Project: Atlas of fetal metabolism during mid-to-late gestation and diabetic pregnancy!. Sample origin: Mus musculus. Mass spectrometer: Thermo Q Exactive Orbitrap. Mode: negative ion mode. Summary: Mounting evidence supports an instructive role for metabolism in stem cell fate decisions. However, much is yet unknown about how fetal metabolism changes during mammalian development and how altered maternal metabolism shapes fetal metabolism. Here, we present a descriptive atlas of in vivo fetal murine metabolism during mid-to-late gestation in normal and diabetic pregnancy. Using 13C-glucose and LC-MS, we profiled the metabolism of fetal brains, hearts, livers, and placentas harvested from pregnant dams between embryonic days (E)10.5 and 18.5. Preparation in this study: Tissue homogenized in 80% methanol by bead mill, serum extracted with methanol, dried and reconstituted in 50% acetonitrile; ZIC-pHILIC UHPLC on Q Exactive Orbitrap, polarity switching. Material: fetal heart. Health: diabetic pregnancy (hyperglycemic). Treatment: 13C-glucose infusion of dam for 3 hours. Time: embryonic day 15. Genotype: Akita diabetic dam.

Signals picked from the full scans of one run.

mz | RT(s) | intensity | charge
249.0939 | 779 | 1.3e4 | -
198.9531 | 782 | 1.1e5 | -
182.9876 | 782 | 7.1e4 | -
258.9204 | 785 | 5.7e4 | -
99.0437 | 785 | 9.8e3 | -
298.9128 | 789 | 6.4e4 | -
297.9165 | 789 | 1.8e4 | -
182.9268 | 789 | 1.2e4 | -
317.8732 | 793 | 3.0e4 | -
320.8952 | 793 | 2.9e4 | -
360.8870 | 793 | 1.7e4 | -
112.9360 | 793 | 1.5e4 | -
184.9516 | 796 | 2.0e4 | -
219.9389 | 796 | 1.9e4 | -
260.8916 | 796 | 1.2e4 | -
99.9703 | 796 | 1.1e4 | -
398.8718 | 796 | 1.1e4 | -
156.9385 | 796 | 9.6e3 | -
184.9370 | 800 | 1.8e4 | -
257.9240 | 800 | 1.8e4 | -
299.9126 | 800 | 1.2e4 | -
319.8983 | 800 | 1.2e4 | -
142.9618 | 803 | 1.6e4 | -
215.0463 | 807 | 2.1e4 | -
358.8794 | 807 | 1.1e4 | -
259.9201 | 807 | 1.1e4 | -
355.0969 | 807 | 9.3e3 | -
134.9597 | 811 | 4.8e4 | -
182.9403 | 811 | 1.9e4 | -
240.0216 | 811 | 1.7e4 | -
258.8910 | 814 | 3.4e4 | -
165.9421 | 814 | 3.0e4 | -
194.9391 | 814 | 2.5e4 | -
168.9475 | 814 | 2.0e4 | -
312.1713 | 814 | 1.4e4 | -
169.0858 | 814 | 1.1e4 | -
206.0458 | 818 | 1.3e5 | -
339.1989 | 818 | 9.3e3 | -
148.9605 | 821 | 2.6e4 | -
266.0376 | 821 | 1.6e4 | -
225.0033 | 821 | 1.4e4 | -
290.0160 | 821 | 1.2e4 | -
258.9026 | 821 | 1.0e4 | -
132.9829 | 821 | 1.0e4 | -
172.9160 | 825 | 3.5e4 | -
305.9935 | 825 | 3.2e4 | -
280.9042 | 825 | 2.8e4 | -
268.0706 | 825 | 2.5e4 | -
330.9127 | 825 | 1.3e4 | -
271.9072 | 825 | 1.0e4 | -
156.9474 | 828 | 1.2e4 | -
253.0858 | 828 | 1.2e4 | -
415.9908 | 828 | 1.1e4 | -
74.9924 | 832 | 4.0e4 | -
230.9036 | 832 | 9.8e3 | -
152.0703 | 832 | 9.6e3 | -
117.0394 | 832 | 9.4e3 | -
166.0764 | 835 | 1.2e4 | -
182.9991 | 835 | 9.9e3 | -
260.8731 | 839 | 2.2e5 | -
282.8550 | 839 | 8.1e4 | -
235.9528 | 839 | 4.4e4 | -
378.8421 | 839 | 2.4e4 | -
322.8473 | 839 | 2.2e4 | -
137.9392 | 839 | 2.2e4 | -
471.9604 | 839 | 1.9e4 | -
280.8598 | 839 | 1.8e4 | -
146.9197 | 839 | 1.8e4 | -
300.8530 | 839 | 1.6e4 | -
388.8188 | 839 | 1.4e4 | -
408.8898 | 839 | 1.1e4 | -
118.9408 | 842 | 6.9e4 | -
358.8495 | 842 | 2.7e4 | -
316.8304 | 842 | 2.0e4 | -
276.8469 | 842 | 2.0e4 | -
294.8486 | 842 | 1.8e4 | -
493.9422 | 842 | 1.4e4 | -
298.8287 | 842 | 1.3e4 | -
240.8952 | 842 | 1.3e4 | -
276.8381 | 842 | 1.1e4 | -
278.8707 | 842 | 1.1e4 | -
184.8932 | 842 | 1.0e4 | -
138.9309 | 842 | 9.8e3 | -
358.8371 | 846 | 3.3e4 | -
380.8313 | 846 | 1.7e4 | -
388.8907 | 846 | 1.1e4 | -
402.8134 | 846 | 9.8e3 | -
424.7953 | 846 | 9.8e3 | -
186.9032 | 849 | 2.6e4 | -
384.8030 | 849 | 2.4e4 | -
438.8160 | 849 | 1.7e4 | -
197.8942 | 849 | 1.2e4 | -
340.8390 | 853 | 1.9e5 | -
158.9241 | 853 | 1.4e5 | -
406.9013 | 853 | 6.8e4 | -
362.8211 | 853 | 6.1e4 | -
356.8039 | 853 | 1.9e4 | -
178.9141 | 853 | 1.9e4 | -
360.8258 | 853 | 1.7e4 | -
380.8192 | 853 | 1.6e4 | -
